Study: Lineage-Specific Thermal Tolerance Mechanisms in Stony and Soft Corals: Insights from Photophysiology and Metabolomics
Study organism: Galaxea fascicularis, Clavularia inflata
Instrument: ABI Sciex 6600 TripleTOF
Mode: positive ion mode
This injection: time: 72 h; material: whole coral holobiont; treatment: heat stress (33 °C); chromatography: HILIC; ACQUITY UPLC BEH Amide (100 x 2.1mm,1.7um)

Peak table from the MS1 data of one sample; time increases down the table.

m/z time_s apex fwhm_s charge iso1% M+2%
261.039 214 1.9e6 4 - - -
377.269 214 1.2e6 3 - - -
730.466 214 1.2e6 4 1 31 -
334.995 214 1.2e6 3 - - -
356.977 214 1.1e6 3 - - -
610.359 214 1.0e6 14 - - -
238.023 214 9.7e5 4 - - -
317.981 214 8.6e5 5 - - -
177.066 214 3.5e6 45 - - -
220.013 214 2.8e6 5 - - -
428.301 214 1.9e6 5 - - -
456.260 214 1.6e6 4 - - -
330.228 214 8.1e5 3 - - -
116.107 215 7.5e6 4 - - -
159.092 215 1.7e6 4 - - -
734.498 215 1.3e6 4 1 43 -
701.373 215 1.1e6 3 - - -
172.108 215 8.7e5 5 - - -
471.416 216 2.2e6 3 - - -
360.275 216 1.8e6 3 - - -
677.373 216 1.3e6 5 1 36 -
175.071 216 5.4e6 9 1 7 -
101.060 216 3.7e6 3 - - -
382.343 216 2.4e6 5 1 27 -
469.400 216 1.5e6 3 - - -
600.411 216 1.0e6 3 - - -
261.221 216 9.6e5 3 - - -
128.082 216 9.1e5 11 - - -
484.230 216 8.9e5 5 - - -
170.048 216 8.3e5 3 - - -
358.259 216 8.3e5 4 - - -
283.129 216 7.9e5 7 - - -
351.253 217 1.2e7 3 1 22 -
695.326 217 8.9e6 3 1 39 -
457.400 217 7.2e6 3 1 30 -
349.237 217 5.7e6 3 1 22 -
692.386 217 4.6e6 3 1 35 19
259.206 217 3.1e6 3 - - -
690.370 217 2.7e6 3 1 44 -
257.190 217 1.7e6 3 - - -
241.195 217 1.6e6 3 - - -
353.270 217 1.4e6 3 - - -
711.298 217 1.0e6 3 - - -
566.382 218 9.8e6 3 1 28 -
198.080 218 5.2e6 7 - - -
594.364 218 3.7e6 3 1 39 -
706.466 218 3.3e6 4 1 43 -
231.048 218 2.7e6 3 - - -
713.314 218 2.2e6 3 - - -
467.385 218 2.2e6 3 - - -
214.053 218 1.1e6 3 - - -
258.145 218 7.4e6 6 1 13 -
160.097 218 3.9e6 14 - - -
199.071 218 2.2e6 6 1 16 16
407.363 218 1.7e6 3 - - -
135.015 218 1.1e6 5 - - -
718.466 218 9.1e5 5 - - -
466.368 218 8.4e5 5 - - -
183.076 218 8.1e5 15 - - -
425.374 219 7.7e6 3 - - -
525.375 219 3.8e6 3 1 43 -
441.369 220 3.8e6 3 1 32 -
552.367 220 2.3e6 3 1 29 -
118.086 220 1.3e6 7 - - -
96.045 220 1.2e6 51 - - -
411.358 220 1.5e6 3 - - -
180.102 220 1.2e6 5 - - -
176.128 221 1.1e7 4 1 9 -
464.358 221 1.1e7 3 1 30 -
225.123 221 1.9e6 4 - - -
209.084 222 3.3e6 4 - - -
538.351 222 2.9e6 3 1 27 -
275.061 222 2.7e6 5 1 16 14
85.029 222 2.0e6 5 - - -
690.435 222 1.7e6 4 1 44 -
218.118 222 1.1e6 4 - - -
297.043 222 8.2e5 4 - - -
160.037 222 4.6e6 4 - - -
497.344 222 3.4e6 3 1 48 -
94.065 222 2.6e6 5 - - -
170.118 222 1.4e6 5 - - -
379.332 222 1.3e6 3 - - -
116.047 222 1.1e6 3 - - -
196.108 222 1.1e6 4 - - -
210.110 222 9.8e5 4 - - -
397.343 223 6.1e6 3 1 23 -
437.335 223 1.9e6 3 - - -
398.327 223 1.2e6 3 - - -
172.097 224 1.1e7 4 1 9 -
190.123 224 2.4e6 3 - - -
207.149 224 1.7e6 3 - - -
158.129 224 1.7e6 10 - - -
291.070 224 1.3e6 11 - - -
209.092 224 1.2e6 4 - - -
201.160 224 1.0e6 4 - - -
413.338 224 9.5e5 3 - - -
383.145 224 9.2e5 13 - - -
288.155 224 8.2e5 3 - - -
247.167 224 1.8e6 40 - - -
401.337 225 1.0e7 3 1 25 -
337.095 225 6.1e6 6 1 11 -
190.108 225 4.0e6 4 - - -
137.046 225 3.1e6 13 - - -
158.093 225 1.8e6 6 - - -
676.419 225 1.2e6 5 1 49 -
140.082 225 1.0e6 45 - - -
383.327 225 9.1e5 3 - - -
121.065 226 8.1e6 3 - - -
694.466 226 6.5e6 4 1 41 11
451.175 226 1.9e6 3 - - -
138.091 226 9.3e5 5 - - -
678.435 226 1.3e6 5 1 40 -
216.098 226 1.1e6 13 - - -
126.078 227 6.1e6 55 - - -
402.285 227 2.0e6 3 - - -
152.057 228 6.4e6 5 - - -
162.113 228 5.0e6 4 1 9 -
162.059 228 2.7e6 4 1 19 -
174.039 228 1.7e6 4 - - -
692.450 228 8.2e5 9 - - -
250.166 228 1.9e6 3 - - -
304.132 228 1.6e6 5 - - -
859.414 228 1.1e6 5 - - -
132.066 228 1.0e6 33 - - -
182.115 228 9.7e5 3 - - -
100.112 230 4.3e6 17 - - -
168.077 230 1.4e6 7 - - -
680.450 230 1.4e6 5 - - -
400.269 230 1.4e6 3 - - -
688.407 230 1.3e6 3 - - -
650.404 230 2.9e6 4 1 36 -
158.118 230 2.5e6 4 - - -
407.716 230 2.3e6 4 2 34 -
406.716 230 1.9e6 3 2 37 -
184.064 232 9.1e6 5 1 7 -
113.060 232 4.3e6 4 - - -
212.068 232 3.9e6 4 - - -
103.039 232 3.5e6 4 - - -
304.175 232 2.1e6 3 - - -
99.044 232 2.1e6 5 - - -
433.182 232 1.1e6 12 - - -
760.584 232 1.0e6 5 - - -
313.107 232 8.6e5 4 - - -
366.194 232 5.9e6 3 - - -
188.128 232 4.3e6 3 - - -
175.110 232 3.7e6 3 - - -
252.232 232 3.4e6 9 1 16 -
265.155 232 3.1e6 4 - - -
256.103 232 3.1e6 4 - - -
272.080 232 2.3e6 4 - - -
71.013 232 1.9e6 4 - - -
297.129 232 1.2e6 4 - - -
232.165 232 1.1e6 5 - - -
127.063 232 1.1e6 3 - - -
274.113 232 1.1e6 3 - - -
154.053 233 3.0e6 5 - - -
337.321 233 2.8e6 9 1 29 -
98.097 233 8.7e5 5 - - -
160.062 233 8.0e5 9 - - -
126.077 234 3.8e6 4 - - -
652.419 234 2.9e6 4 1 37 -
206.102 234 3.5e6 4 - - -
722.461 234 1.2e6 6 1 43 -
518.170 234 9.1e5 3 - - -
636.387 235 3.1e6 4 1 30 -
624.387 235 2.4e6 3 1 35 -
295.122 235 2.1e6 4 - - -
444.260 235 1.3e6 3 - - -
227.066 235 9.3e5 7 - - -
226.144 236 5.3e6 7 1 12 -
172.097 236 1.2e6 4 - - -
638.403 236 8.5e6 4 1 32 7
83.060 236 7.9e6 9 - - -
512.335 236 2.0e6 4 1 23 -
743.404 236 1.7e6 4 1 40 -
114.066 236 1.2e6 30 - - -
176.074 236 1.0e6 3 - - -
162.055 236 8.3e5 24 - - -
158.118 237 1.1e7 4 1 8 -
177.066 238 2.7e6 24 - - -
796.622 238 1.8e6 11 1 53 -
758.570 238 1.1e6 7 - - -
290.171 238 9.6e5 5 - - -
380.364 238 2.0e6 14 - - -
624.424 238 9.7e5 3 - - -
596.356 239 1.0e7 3 1 32 -
197.214 239 1.2e6 5 - - -
498.343 239 8.4e5 9 - - -
190.051 240 3.7e6 3 - - -
387.123 240 2.8e6 3 - - -
412.210 240 1.8e6 7 - - -
206.025 240 1.7e6 3 - - -
173.129 240 1.1e6 11 - - -
614.206 240 8.1e6 3 - - -
256.133 240 7.2e6 4 - - -
321.097 240 2.3e6 4 - - -
298.081 240 2.3e6 4 - - -
355.153 240 1.9e6 3 - - -
242.117 240 1.7e6 3 - - -
296.048 240 1.6e6 4 - - -
